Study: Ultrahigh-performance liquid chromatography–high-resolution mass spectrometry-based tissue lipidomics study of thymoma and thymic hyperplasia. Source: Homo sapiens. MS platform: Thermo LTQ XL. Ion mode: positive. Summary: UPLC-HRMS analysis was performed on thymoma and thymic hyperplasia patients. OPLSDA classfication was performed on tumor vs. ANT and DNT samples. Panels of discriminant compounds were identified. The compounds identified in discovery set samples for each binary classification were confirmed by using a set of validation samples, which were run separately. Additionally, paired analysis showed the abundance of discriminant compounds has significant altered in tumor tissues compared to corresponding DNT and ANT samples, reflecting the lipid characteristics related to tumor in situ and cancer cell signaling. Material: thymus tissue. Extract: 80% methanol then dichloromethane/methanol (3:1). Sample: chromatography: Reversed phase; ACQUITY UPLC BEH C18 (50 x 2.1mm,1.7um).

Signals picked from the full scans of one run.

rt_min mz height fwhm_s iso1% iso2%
0.87 299.259 4.2e3 4 - -
0.87 141.113 3.3e3 13 - -
0.88 286.311 3.8e4 6 - -
0.88 332.332 2.4e4 14 - -
0.88 556.441 2.2e4 7 25 -
0.88 508.187 1.9e4 6 - -
0.88 415.389 1.9e4 7 - -
0.88 726.566 1.8e4 4 36 -
0.88 384.359 1.7e4 35 - -
0.88 375.321 1.6e4 7 - -
0.88 600.467 1.4e4 7 34 -
0.88 456.113 1.1e4 5 - -
0.88 526.408 8.5e3 10 - -
0.88 278.270 8.2e3 6 - -
0.88 364.854 6.2e3 7 - -
0.88 429.392 6.1e3 17 - -
0.88 710.575 5.7e3 6 - -
0.88 411.055 5.7e3 5 - -
0.88 360.362 3.6e3 19 - -
0.88 732.545 2.9e3 5 - -
0.90 625.623 4.2e4 6 47 -
0.90 512.415 3.2e4 6 27 -
0.90 594.493 2.7e4 6 29 -
0.90 674.462 1.2e4 5 - -
0.90 658.509 1.1e4 7 - -
0.90 593.596 9.0e3 4 - -
0.90 654.332 9.0e3 5 - -
0.90 427.390 6.9e3 8 - -
0.90 413.382 6.6e3 7 - -
0.90 770.599 6.5e3 5 - -
0.90 485.467 6.5e3 10 - -
0.90 682.546 6.2e3 6 - -
0.90 443.395 5.5e3 10 - -
0.90 295.275 5.5e3 4 - -
0.90 814.622 5.4e3 4 - -
0.90 252.233 5.4e3 6 - -
0.90 702.535 5.1e3 4 - -
0.90 228.232 5.0e3 5 - -
0.90 443.420 4.3e3 15 - -
0.90 390.276 4.0e3 9 - -
0.90 344.353 3.8e3 5 - -
0.90 315.580 2.9e3 5 - -
0.92 278.249 3.9e4 6 13 -
0.92 496.339 2.5e4 6 - -
0.92 522.354 1.9e4 7 46 -
0.92 666.550 1.9e4 7 34 -
0.92 570.456 1.7e4 6 35 -
0.92 457.435 1.6e4 14 - -
0.92 614.483 1.2e4 6 49 -
0.92 408.368 9.4e3 5 - -
0.92 583.413 5.9e3 23 - -
0.92 622.525 5.7e3 5 - -
0.92 314.269 5.5e3 14 - -
0.92 353.352 4.0e3 4 - -
0.92 194.060 3.7e3 15 - -
0.92 194.118 3.2e3 18 - -
0.93 299.306 4.0e4 6 10 -
0.93 364.342 1.2e4 8 - -
0.93 523.210 6.9e3 5 - -
0.93 123.091 5.0e3 21 - -
0.93 767.696 3.6e3 7 - -
0.95 268.301 3.8e4 8 11 -
0.95 374.303 2.1e4 9 - -
0.95 526.430 1.9e4 8 30 -
0.95 254.248 1.7e4 8 - -
0.95 480.307 1.2e4 7 - -
0.95 319.285 1.2e4 5 - -
0.95 370.405 1.1e4 7 - -
0.95 324.363 1.0e4 11 - -
0.95 245.734 8.2e3 4 - -
0.95 200.030 8.0e3 5 - -
0.95 384.375 5.6e3 18 - -
0.95 320.316 4.6e3 8 - -
0.95 639.638 4.0e3 6 - -
0.95 638.520 3.6e3 4 - -
0.97 490.458 3.6e4 6 - -
0.97 275.259 2.7e4 5 - -
0.97 482.404 2.6e4 7 21 -
0.97 346.347 1.7e4 6 - -
0.97 446.419 1.2e4 7 - -
0.97 581.398 9.5e3 15 51 -
0.97 403.352 7.0e3 9 - -
0.97 242.249 6.4e3 10 - -
0.97 122.125 6.3e3 23 - -
0.97 463.377 5.6e3 7 - -
0.97 401.410 3.7e3 9 - -
0.97 310.347 3.5e3 7 - -
0.97 344.228 3.1e3 14 - -
0.98 438.379 3.6e4 6 18 -
0.98 284.295 1.7e4 8 - -
0.98 328.322 1.0e4 9 - -
0.98 470.341 4.9e3 6 - -
0.98 385.340 4.6e3 5 - -
0.98 280.250 4.1e3 8 - -
1.00 386.354 3.4e4 16 - -
1.00 200.165 1.6e4 6 - -
1.00 263.237 9.1e3 5 - -
1.00 409.877 5.8e3 8 - -
1.00 533.503 5.4e3 7 - -
1.00 663.779 4.5e3 7 124 -
